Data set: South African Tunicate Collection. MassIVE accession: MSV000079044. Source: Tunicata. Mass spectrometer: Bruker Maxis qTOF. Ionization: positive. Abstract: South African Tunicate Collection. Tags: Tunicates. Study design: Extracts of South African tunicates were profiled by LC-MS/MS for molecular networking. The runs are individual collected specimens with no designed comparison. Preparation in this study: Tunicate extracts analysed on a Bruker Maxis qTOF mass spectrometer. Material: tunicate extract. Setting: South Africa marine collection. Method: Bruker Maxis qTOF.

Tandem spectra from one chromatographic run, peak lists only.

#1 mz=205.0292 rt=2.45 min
98.9763;62
101.0165;62
102.9923;65
121.0078;84
145.0070;539
162.9677;87
163.0201;999
164.0222;80
165.0228;67
181.0297;239
183.0282;77
188.1108;74
189.0934;84
195.0550;99

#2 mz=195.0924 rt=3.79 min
49.9905;50
107.0493;36
131.9612;37
155.9745;113
173.9823;73
177.0598;68
178.0571;62
179.0667;38
179.1038;34
190.8946;50
193.0862;30
193.1595;91
195.0916;999

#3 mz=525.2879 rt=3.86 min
265.8018;49
274.7964;48
499.8102;33
505.2595;46
523.3239;32
525.2873;999

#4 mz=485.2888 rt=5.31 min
209.0903;333
209.1281;519
213.1671;410
231.1174;371
233.1081;442
261.0734;435
261.1078;826
269.0695;327
275.0921;340
319.2344;577
333.1678;493
337.2565;448
354.2086;365
412.2922;999
413.2761;468
430.2945;717
431.2681;525
448.3048;506
466.3135;563
467.3179;468
470.2832;890
483.2268;480

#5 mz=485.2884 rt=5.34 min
133.1118;367
173.0990;340
197.1328;340
209.1316;292
235.1011;335
243.0095;308
261.1079;540
277.0991;373
296.2530;324
337.2503;481
338.2486;529
375.1046;292
412.2808;513
413.2722;718
415.2966;346
423.1978;335
430.2971;367
448.3048;405
466.3130;999
467.3183;367
470.2874;378
471.3420;324

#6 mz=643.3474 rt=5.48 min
156.0857;73
203.2332;84
331.1473;64
333.1671;999
334.1721;228
335.1859;159
336.1733;48
337.1068;134
467.3298;69
485.2899;55
485.7928;53
505.2885;55
641.4050;57

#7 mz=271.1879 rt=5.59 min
135.1134;57
137.1158;56
140.9640;62
175.0955;59
176.1136;46
193.1809;45
204.1018;60
211.1223;78
213.1644;96
219.0988;51
227.1124;45
233.1022;63
235.1106;59
235.1353;188
235.1655;64
251.2101;48
253.1367;53
254.1933;52
262.1407;150
269.1454;45
269.1722;82
271.1896;999

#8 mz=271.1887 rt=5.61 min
65.9401;32
107.0846;34
108.0900;39
155.0786;41
161.1293;25
175.1154;26
179.0757;37
202.0357;38
220.1133;38
225.1221;48
226.1019;44
232.1646;26
235.1314;82
244.1417;29
250.0668;37
251.1997;26
253.1352;54
262.1433;81
269.1700;30
271.1888;999

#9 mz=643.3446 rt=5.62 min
215.1492;40
234.0809;29
333.1676;999
334.1707;165
335.1468;41
335.1793;185
336.1847;52
337.1050;80
337.1852;34
337.2495;34
338.1056;38
338.2549;27
349.1934;45
381.2083;44
485.2863;89
485.7927;37
486.2889;36
488.3012;30
504.2607;39
505.2589;28
613.8365;41
641.3621;26

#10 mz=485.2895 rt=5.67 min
149.1294;193
209.1321;176
210.1150;124
227.1424;382
230.9726;141
261.1430;136
293.0718;151
319.2420;510
320.2440;126
336.6931;143
337.2551;441
338.2537;124
412.2857;615
413.2798;227
430.2977;552
435.6928;126
448.3042;298
466.3167;999
467.3162;216
470.2899;432
476.8034;132
485.2866;325

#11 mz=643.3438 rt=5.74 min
163.1191;11
277.1061;14
278.1132;14
279.0975;19
331.1479;12
333.1213;12
333.1684;999
334.1708;171
335.1817;124
336.1826;18
337.1030;19
349.1618;16
420.2122;11
437.2136;13
440.2740;11
640.3044;13

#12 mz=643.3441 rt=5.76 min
173.0983;18
237.1074;13
277.1195;28
279.0959;13
297.1018;37
311.1915;19
312.1823;24
331.1459;17
333.0051;17
333.1683;999
334.1694;196
335.1020;22
335.1813;102
335.9778;17
336.1825;34
336.2100;18
337.1048;34
419.1967;18
420.2274;19
483.2195;20
554.0890;18
643.3350;18

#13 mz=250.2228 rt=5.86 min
121.0696;105
122.0729;114
136.0921;176
137.0953;296
145.0107;101
149.0274;91
149.0950;232
151.1117;120
156.1005;112
159.0828;89
165.1263;180
167.1119;112
174.0730;116
177.1362;132
184.9665;91
189.1279;97
191.0677;116
215.0702;120
231.8768;128
242.0989;130
248.2091;99
250.2257;999

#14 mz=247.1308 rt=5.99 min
55.9416;126
95.0872;118
123.0758;92
134.1074;100
135.1180;130
136.0887;208
136.1116;116
137.0982;190
139.0672;116
149.0977;206
150.1036;163
161.0981;139
163.0170;202
163.1127;114
165.1322;98
166.9604;131
205.1942;128
231.1773;122
245.1531;216
245.1804;116
245.2284;200
247.1318;999

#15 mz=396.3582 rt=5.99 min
158.9712;58
171.1066;71
182.1532;286
183.1563;73
184.1693;260
185.1691;52
187.1080;59
197.1790;41
198.1855;55
207.1344;42
235.0617;56
239.0757;41
279.0981;94
285.1296;40
297.0823;93
303.0559;63
303.1563;58
317.1153;42
377.1692;56
379.1683;53
394.1944;71
396.3595;999

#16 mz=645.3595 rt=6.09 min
155.0365;21
239.1315;32
275.1628;26
295.1934;90
296.1975;30
297.0948;25
318.1770;26
330.2231;24
331.1463;29
331.2247;26
332.1758;26
333.1681;999
334.1712;202
335.1833;920
336.1860;211
337.1046;247
337.2023;64
337.2277;31
338.1088;41
431.0266;22
631.3493;24
643.2581;33

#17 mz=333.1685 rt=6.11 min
105.0373;26
130.1661;36
133.0993;27
135.0795;47
136.0860;51
138.9711;36
143.0971;37
149.0627;113
150.0624;29
163.1109;49
165.0641;47
205.0824;27
267.1935;27
273.1807;27
276.0972;42
280.7097;36
299.1304;33
308.9084;28
317.1738;37
331.1523;61
331.2677;49
333.1671;999

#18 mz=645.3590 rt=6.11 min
166.0852;59
277.0957;43
293.1226;59
297.0945;55
333.1682;999
333.2563;49
333.9724;61
334.1715;270
335.1819;345
336.1817;101
337.1055;373
338.1099;65
338.1887;45
339.1053;51
351.1778;45
355.1450;63
369.1629;59
393.0869;59
427.2239;59
631.3295;70
643.2610;85
643.3094;50

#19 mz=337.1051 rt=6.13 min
148.0907;27
159.1166;43
249.1430;51
293.1705;48
317.1839;25
322.2789;39
330.1344;37
334.1679;59
335.1233;49
335.1822;342
335.2548;42
335.2917;90
337.1063;999

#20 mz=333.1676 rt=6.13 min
105.0341;60
149.0597;316
150.0639;103
163.1129;82
180.9836;84
240.0996;71
240.9029;58
245.1813;58
257.1578;86
267.1987;65
273.0521;55
303.1652;67
318.1507;78
320.7776;84
331.1828;101
333.1677;999

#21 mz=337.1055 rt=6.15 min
109.0744;37
213.1701;39
291.0923;33
293.1771;60
301.2340;39
303.2331;27
317.2785;24
319.2352;45
335.1808;241
335.2508;47
335.2955;91
337.1056;999

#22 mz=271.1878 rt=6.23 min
134.1029;60
206.9505;69
209.1542;74
218.1643;97
223.1669;54
231.1321;64
251.1621;66
251.1959;122
254.2173;89
271.1869;999

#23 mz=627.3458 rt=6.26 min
251.1121;38
261.1301;37
315.1539;48
316.1573;32
316.2043;29
317.1347;105
317.1709;107
318.1408;43
318.2042;51
319.1512;65
319.2273;56
321.1736;66
333.1682;999
334.1719;328
335.1399;27
335.1791;29
337.1056;145
337.1456;40
355.1472;38
385.1365;47
403.1675;36
444.5082;36

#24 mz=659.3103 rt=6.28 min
237.1171;88
293.0697;84
333.1651;357
334.1730;170
336.2078;65
349.1396;999
349.2357;55
350.1462;167
351.1405;112
352.1444;88
353.2216;87
355.1495;83
367.1409;320
368.1433;95
385.1535;248
385.1958;56
386.1530;75
547.2665;79
643.3016;70
645.3291;72
646.3187;74
659.3095;675

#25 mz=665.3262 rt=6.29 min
184.0737;82
282.0843;84
297.0926;164
299.0889;284
311.1870;76
315.0935;75
316.0651;64
317.0998;69
333.1690;167
335.1721;79
349.1319;71
351.1214;91
353.1612;94
355.1508;999
356.1542;284
371.1650;178
589.2562;75
645.3208;101
646.3234;81
661.3008;71
663.3096;68
665.3311;110

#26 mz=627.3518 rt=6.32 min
237.1148;29
255.1284;44
277.0995;33
281.1113;28
300.1368;47
303.1493;47
311.0816;45
315.1595;65
316.2912;35
317.1315;57
317.1922;59
318.1358;59
321.1463;31
331.1541;33
333.1676;999
334.1721;221
335.1849;124
336.1693;40
337.1046;76
356.1538;45
419.2660;42
437.1983;45

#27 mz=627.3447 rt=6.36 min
184.0708;66
221.1057;57
278.1813;40
313.1843;51
315.1144;64
315.1580;180
316.2820;41
317.1084;77
317.1738;201
318.1751;94
319.1483;67
319.1732;78
333.1677;999
334.1735;207
335.1809;108
337.1035;357
371.2310;40
422.2153;61

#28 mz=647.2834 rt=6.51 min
149.0626;22
182.0100;19
209.0785;17
328.8894;11
331.1852;20
333.1658;105
334.1682;28
334.3236;18
335.1796;40
336.2291;12
336.2643;20
337.1061;999
338.1052;113
357.1883;12
361.2378;20
437.1923;30

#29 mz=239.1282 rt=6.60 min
108.0806;645
122.0940;303
123.0533;331
124.0742;393
133.0978;292
135.1139;314
137.0658;410
149.1296;275
163.0688;325
165.1316;275
205.0319;331
205.1988;460
206.1918;280
209.1100;466
219.1466;359
220.2042;572
221.1218;999
221.1588;297
221.1885;275
237.1980;702
237.2243;320
239.1292;410

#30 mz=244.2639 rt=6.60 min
109.1021;23
131.0662;30
138.0138;29
145.1033;34
177.9585;23
185.1385;24
185.1924;33
199.1290;33
200.2034;23
201.1218;21
201.9754;21
205.0291;23
207.0159;31
210.8737;31
226.2654;64
242.2122;178
242.2911;34
244.2635;999

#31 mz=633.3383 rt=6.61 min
184.0749;33
205.0319;32
301.0984;25
306.2391;39
308.1667;40
315.2523;33
317.1766;59
319.1834;28
321.1301;34
323.1421;31
323.2393;26
333.1713;25
334.1707;53
335.1822;35
337.1042;999
338.1092;192
339.1140;49
339.1528;136
340.1581;45
539.2551;36
613.3337;32
614.3362;65

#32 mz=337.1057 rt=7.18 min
110.0967;25
122.0978;21
136.1139;24
149.1309;25
177.1585;21
193.1602;25
203.1073;20
211.1135;24
235.0660;23
239.1340;23
249.1637;20
261.1857;36
277.1723;33
293.1636;18
299.1122;22
299.1650;29
319.1770;35
319.2809;29
320.2985;22
323.6612;19
335.2978;37
337.1059;999

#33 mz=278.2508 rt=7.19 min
121.0687;265
121.1003;265
136.0910;269
137.0599;223
147.1243;223
161.0976;342
165.0544;373
175.1419;234
194.1649;254
195.1082;219
200.1546;234
202.0738;242
203.1048;204
203.1851;223
205.1990;208
221.1193;972
222.1247;200
249.2185;311
261.1857;342
276.2074;265
276.2383;288
278.2480;999

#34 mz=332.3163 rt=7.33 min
109.1010;39
118.0898;49
149.0597;183
150.0588;34
171.0781;35
225.1264;57
240.0949;77
245.0788;50
284.2917;252
285.2303;34
285.2928;72
286.2983;56
311.0907;42
315.3051;45
332.3165;999

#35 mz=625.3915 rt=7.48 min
125.0041;71
179.1103;72
184.0694;106
185.1030;121
226.0750;74
235.1666;135
283.1641;70
314.1796;70
333.1651;196
337.0984;92
337.7483;85
343.2014;81
364.2577;70
365.1317;188
369.1651;88
376.2620;102
383.2625;85
389.1433;72
390.2505;76
419.2465;76
432.2867;74
625.3911;999

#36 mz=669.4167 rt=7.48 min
163.0747;43
184.0740;95
235.1730;169
335.1437;72
337.0978;82
353.1875;75
363.2453;45
365.1357;107
377.1985;65
413.2636;44
431.7783;69
433.3170;77
449.2841;67
534.7720;70
609.3604;50
666.4198;45
669.4168;999

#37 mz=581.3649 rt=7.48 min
184.0685;64
235.1670;87
253.1109;70
266.2432;74
293.2135;96
315.1512;104
315.1865;65
320.6815;77
321.1860;96
323.1874;67
331.2231;73
338.1079;65
346.1379;73
351.1357;154
356.2252;75
357.7282;70
361.1972;70
365.1295;76
369.1483;116
428.7874;79
578.3952;82
581.3633;999

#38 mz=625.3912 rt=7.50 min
184.0745;104
235.1663;86
250.1267;57
263.1920;63
293.2931;58
312.0999;61
333.1696;67
333.2464;82
335.1839;93
335.2568;60
337.1076;183
349.2334;62
365.1377;248
366.1374;111
392.2373;65
399.7566;67
402.2657;57
414.2441;58
436.7353;60
605.4156;78
622.4366;71
625.3935;999

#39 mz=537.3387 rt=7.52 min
104.1068;33
171.0650;68
181.0345;35
251.1310;37
281.2474;47
285.9352;35
287.1530;34
289.1767;31
301.1503;35
301.2445;35
303.1440;45
307.1920;33
317.2156;38
318.2148;36
328.0854;37
337.0970;62
396.7600;39
409.2736;31
479.2248;43
513.3073;37
534.3517;41
537.3403;999

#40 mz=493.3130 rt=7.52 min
104.1073;108
125.0009;56
171.0673;42
173.1142;42
184.0740;515
223.2135;40
235.1710;266
236.1752;67
257.1505;184
258.1531;44
259.1636;41
269.2070;57
275.1696;52
281.2469;119
282.2453;88
287.2213;43
293.2112;46
299.1564;60
347.1847;43
353.1241;40
478.3307;119
493.3146;999

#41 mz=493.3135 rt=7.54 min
104.1067;207
105.0393;37
124.9994;44
142.0598;32
166.0615;46
179.1124;33
184.0736;768
185.0794;82
217.1608;42
235.1686;75
257.1588;35
258.1148;70
281.2424;82
299.1601;67
302.2152;33
313.2736;62
346.0997;41
401.2609;48
475.3014;34
478.3396;55
491.2976;39
493.3128;999

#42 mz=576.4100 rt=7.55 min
111.1207;64
155.0662;112
185.1112;68
189.0254;69
193.0524;61
222.1272;60
233.1944;69
277.2117;54
277.2650;60
299.1622;999
300.1647;153
301.1411;88
317.1709;86
354.1451;62
365.1352;180
408.7693;62
447.2672;71
463.3243;77
533.4621;69
559.3837;186
560.3758;61
576.4088;279

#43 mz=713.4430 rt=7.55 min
184.0706;86
243.0994;63
333.1610;80
365.1349;83
366.1466;67
367.1363;39
373.2650;77
396.2213;66
403.2433;72
422.2412;46
433.2094;62
445.1641;40
447.2145;44
455.2519;77
576.2864;40
655.3306;46
709.5048;72
710.4395;48
713.4449;999

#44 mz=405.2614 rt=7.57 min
90.0079;65
109.1005;60
121.0730;65
191.1366;61
195.1714;61
209.1970;46
221.1383;67
292.1272;78
293.1357;42
325.6725;59
358.2145;47
405.2608;999

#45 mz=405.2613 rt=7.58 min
95.0348;62
184.0724;41
195.1456;57
316.7228;69
343.0679;44
349.1896;42
357.2223;41
387.3054;49
403.2271;64
405.2598;999

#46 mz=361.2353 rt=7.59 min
161.0618;87
163.0731;187
164.0800;120
209.1415;93
246.0668;89
305.2404;66
323.2171;63
341.2357;117
343.2010;66
345.2406;59
359.1698;74
359.2211;92
361.2364;999

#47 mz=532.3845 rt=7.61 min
123.0859;51
185.1301;49
205.0745;54
221.1205;51
221.2211;50
241.2524;80
264.2414;58
266.2485;999
267.2505;91
275.1568;46
277.2188;44
283.0870;56
299.1714;73
303.2378;73
305.2179;41
315.2345;56
328.2004;51
410.2740;51
515.3591;182
516.3615;65
518.2527;50
532.3840;280

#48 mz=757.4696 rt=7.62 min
184.0733;48
302.0180;54
337.0980;39
361.2315;72
365.1288;81
398.3181;55
417.2237;36
421.2389;91
423.2272;51
480.3195;63
494.0308;52
515.8132;43
757.4686;999

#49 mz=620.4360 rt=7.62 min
95.0891;211
121.0629;204
133.0820;234
134.1280;237
165.0900;175
171.0687;185
184.0753;999
185.0780;178
266.2496;204
277.2201;208
309.1830;169
337.1127;328
338.1093;256
343.1625;178
353.1650;221
361.2236;195
364.2196;201
365.1373;217
413.2648;185
532.3646;191
603.4065;376
620.4330;827

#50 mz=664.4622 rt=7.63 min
133.0858;59
175.0991;71
177.1168;100
184.0770;110
233.1897;110
234.1985;83
266.2462;154
277.2132;76
283.1240;91
333.1636;60
337.2307;62
355.1727;60
362.2830;95
365.1361;89
413.2691;116
424.1635;64
515.3054;76
603.4077;76
647.4403;193
648.4224;137
662.4140;91
664.4610;999

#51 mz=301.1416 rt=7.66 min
178.0714;70
207.0350;50
245.0789;52
257.2520;50
259.0865;45
259.1398;54
265.2531;44
282.2803;311
283.2857;55
284.1799;53
290.1614;66
299.1670;409
299.2089;57
301.1398;999

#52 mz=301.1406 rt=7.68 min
148.0909;72
153.1850;88
188.1464;67
245.0720;55
253.2178;46
258.2610;60
269.9362;79
274.2105;73
282.2809;222
283.2899;55
299.1689;398
301.1414;999

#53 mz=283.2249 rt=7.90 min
123.1158;113
126.0893;89
137.0947;108
149.0264;148
150.0312;69
166.1570;76
181.1281;70
207.1796;66
213.0846;71
221.1898;54
235.1683;77
238.2291;66
243.1647;110
251.1750;65
259.1294;68
263.2065;74
263.2311;142
265.2172;54
265.2533;96
281.1874;76
281.2666;155
283.2244;999

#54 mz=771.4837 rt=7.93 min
184.0746;70
193.1631;78
210.1205;83
301.1407;156
335.1445;53
518.4792;79
523.2682;72
571.3578;63
734.2704;102
753.5197;64
768.5222;90
771.4836;999

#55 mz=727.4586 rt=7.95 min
184.0724;125
250.0509;50
267.1427;50
333.1650;61
337.1052;45
338.1216;34
388.2208;32
391.2259;32
413.1981;34
416.2072;33
435.2252;38
449.1321;51
493.7213;56
526.2379;49
569.8209;51
724.3716;58
725.9319;44
727.4580;999

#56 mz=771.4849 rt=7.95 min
163.1072;55
184.0749;83
301.1466;54
329.1234;66
345.0435;62
430.3205;69
449.2556;47
459.3002;66
489.2437;120
508.3624;79
568.8481;67
767.5305;44
769.5347;54
771.4875;999

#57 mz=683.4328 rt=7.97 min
135.0854;31
139.0738;27
149.0237;49
149.0723;34
184.0738;83
199.0916;23
209.1904;22
293.1051;30
301.1486;41
327.0121;35
375.2553;45
405.1743;24
405.2686;33
406.1777;29
406.2649;23
408.2019;30
461.1831;25
488.6872;30
572.8247;30
576.6819;34
679.4688;30
683.4319;999

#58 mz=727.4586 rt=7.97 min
95.0851;47
184.0732;156
199.1043;45
302.1456;49
327.2388;66
350.7916;48
397.1823;42
399.2339;44
429.1946;48
449.2857;43
451.2340;32
508.3771;43
587.8007;49
590.3542;49
723.4992;53
724.5016;63
727.4587;999

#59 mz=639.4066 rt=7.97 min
155.0635;40
184.0735;73
184.1030;34
186.0843;28
227.1985;45
243.1105;31
245.1096;34
260.0519;37
261.0294;29
301.1460;58
333.1741;31
334.1678;30
360.2131;30
361.2028;51
361.2420;55
363.2537;32
365.1398;167
366.1434;34
381.1245;48
500.7676;39
514.7957;31
639.4072;999

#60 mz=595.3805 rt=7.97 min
184.0753;337
185.0702;35
227.2063;35
301.1439;226
307.1318;42
314.2217;39
315.0849;36
315.2050;58
316.1909;39
316.6587;46
317.1091;37
317.2076;84
318.2432;55
319.1643;56
319.2271;95
320.2281;48
320.2607;38
337.1018;41
458.3455;47
564.3818;36
593.3597;48
595.3823;999

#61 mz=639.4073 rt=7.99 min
140.0828;21
184.0751;47
185.0813;22
195.0469;23
199.0967;30
301.1434;32
327.2549;23
330.1416;25
333.1700;35
353.1508;17
364.2159;19
365.1356;116
365.1984;25
376.7365;23
388.1355;23
425.1995;23
553.3029;17
570.6948;23
604.2487;21
619.4295;17
619.8820;28
639.4066;999

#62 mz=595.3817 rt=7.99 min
104.1077;43
124.9973;47
184.0744;222
184.1062;40
283.2237;56
301.1414;113
302.1429;44
315.1958;39
316.2498;35
317.2077;38
317.2479;46
317.7144;37
319.2236;77
319.2797;40
320.2501;44
331.1831;40
337.1055;35
373.7815;37
395.2636;36
469.2977;37
592.4371;42
595.3805;999

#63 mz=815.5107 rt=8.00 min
184.0733;169
387.0509;57
815.5110;999
